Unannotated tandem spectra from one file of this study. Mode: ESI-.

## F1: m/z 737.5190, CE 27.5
59.012 144
81.033 51
83.049 172
224.177 31
225.160 143
451.329 80
677.498 999
678.500 82

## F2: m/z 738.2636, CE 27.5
134.060 259
152.071 308
229.098 176
301.119 221
317.114 160
318.117 179
319.130 727
599.253 334
643.242 999
675.267 688

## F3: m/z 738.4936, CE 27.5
59.012 159
78.958 87
155.143 32
201.149 999
255.233 367
664.456 506

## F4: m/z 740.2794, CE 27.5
61.987 224
94.028 353
120.080 267
122.060 368
152.071 999
279.114 420
520.209 349
617.262 530
645.257 899
677.283 963

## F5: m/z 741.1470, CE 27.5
116.971 32
121.028 999
165.018 632
357.063 115
741.150 62

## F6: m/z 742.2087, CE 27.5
74.023 90
99.055 132
121.028 109
128.034 325
143.045 465
179.046 71
210.088 107
254.078 222
272.089 999
469.112 981

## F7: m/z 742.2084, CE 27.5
74.023 110
99.055 117
121.028 90
128.034 395
143.045 599
179.045 122
210.088 143
254.079 231
272.089 918
469.112 999

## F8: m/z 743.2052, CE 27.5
71.012 43
85.028 64
99.007 74
113.023 51
121.028 413
123.044 999
245.082 194
421.115 44
567.172 433
743.205 207

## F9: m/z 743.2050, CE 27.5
71.012 79
81.033 136
85.028 89
99.007 77
113.023 95
123.044 999
245.082 351
505.173 76
567.172 499
743.206 337

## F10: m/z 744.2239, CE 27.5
74.023 117
99.055 108
128.034 367
143.045 532
179.046 87
210.088 82
254.078 186
272.089 999
437.139 119
471.127 486

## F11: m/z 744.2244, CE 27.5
74.023 140
99.055 151
121.028 62
128.034 422
136.076 89
143.045 560
179.046 84
254.078 200
272.089 999
471.127 407

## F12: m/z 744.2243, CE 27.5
128.034 109
143.045 155
212.048 139
213.055 158
225.055 414
272.089 310
317.083 74
437.140 313
438.147 62
471.127 999

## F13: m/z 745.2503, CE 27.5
94.028 282
120.044 592
136.076 727
138.055 242
168.066 601
190.050 999
371.125 857
649.253 728
691.263 324
709.273 581

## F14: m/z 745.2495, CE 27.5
94.028 888
120.044 751
120.080 628
138.055 686
279.114 942
641.229 741
649.252 923
673.254 638
691.265 999
709.274 966

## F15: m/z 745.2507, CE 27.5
120.044 205
150.055 173
188.071 144
295.109 371
307.109 133
335.125 318
502.162 141
520.173 286
534.188 120
552.199 999

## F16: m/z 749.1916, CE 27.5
71.012 68
96.959 106
97.028 65
107.049 93
121.028 88
122.036 65
229.087 212
251.069 999
573.159 73
749.191 717

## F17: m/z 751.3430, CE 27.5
96.959 999

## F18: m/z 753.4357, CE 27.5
53.906 598
78.017 695
153.141 829
206.173 860
437.054 999

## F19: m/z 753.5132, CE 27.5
75.007 999
677.498 77
693.490 31

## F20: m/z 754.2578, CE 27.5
120.044 457
150.054 296
229.098 257
301.120 256
319.130 879
615.246 329
641.227 410
659.236 999
673.256 258
691.263 928

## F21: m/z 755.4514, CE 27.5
77.972 758
267.297 917
411.022 986
463.047 999

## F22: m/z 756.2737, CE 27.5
94.028 418
120.044 670
120.080 292
138.055 446
150.055 436
279.114 561
643.242 430
661.252 547
675.268 356
693.278 999

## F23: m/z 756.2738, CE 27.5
94.028 356
120.044 655
120.081 266
138.055 415
150.055 408
279.114 528
643.242 456
661.252 554
675.268 380
693.279 999

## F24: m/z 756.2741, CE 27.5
134.060 277
152.070 268
188.071 162
293.093 116
295.109 392
307.109 155
442.177 118
486.165 130
504.178 483
536.204 999

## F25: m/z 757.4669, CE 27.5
91.951 809
197.193 907
236.747 840
293.008 999
420.894 898

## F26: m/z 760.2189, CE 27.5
74.023 99
99.055 104
128.034 355
137.023 78
143.045 467
179.045 84
210.088 97
254.078 197
272.089 999
487.122 297

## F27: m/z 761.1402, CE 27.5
96.959 999
539.067 48

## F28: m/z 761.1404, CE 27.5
96.959 999
539.068 44

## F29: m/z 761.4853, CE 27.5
59.012 66
89.023 43
101.023 43
195.138 95
223.134 61
249.186 999
253.093 187
275.202 125
277.217 54
293.212 998

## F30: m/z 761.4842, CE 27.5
59.012 73
101.023 39
113.023 36
171.101 90
183.139 42
235.170 167
249.186 999
253.093 103
275.202 415
293.212 550

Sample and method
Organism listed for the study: Marchantia polymorpha
Instrument: Q Exactive
Title: Reference metabolome of Marchantia polymorpha, several tissues, redundant spectra removed
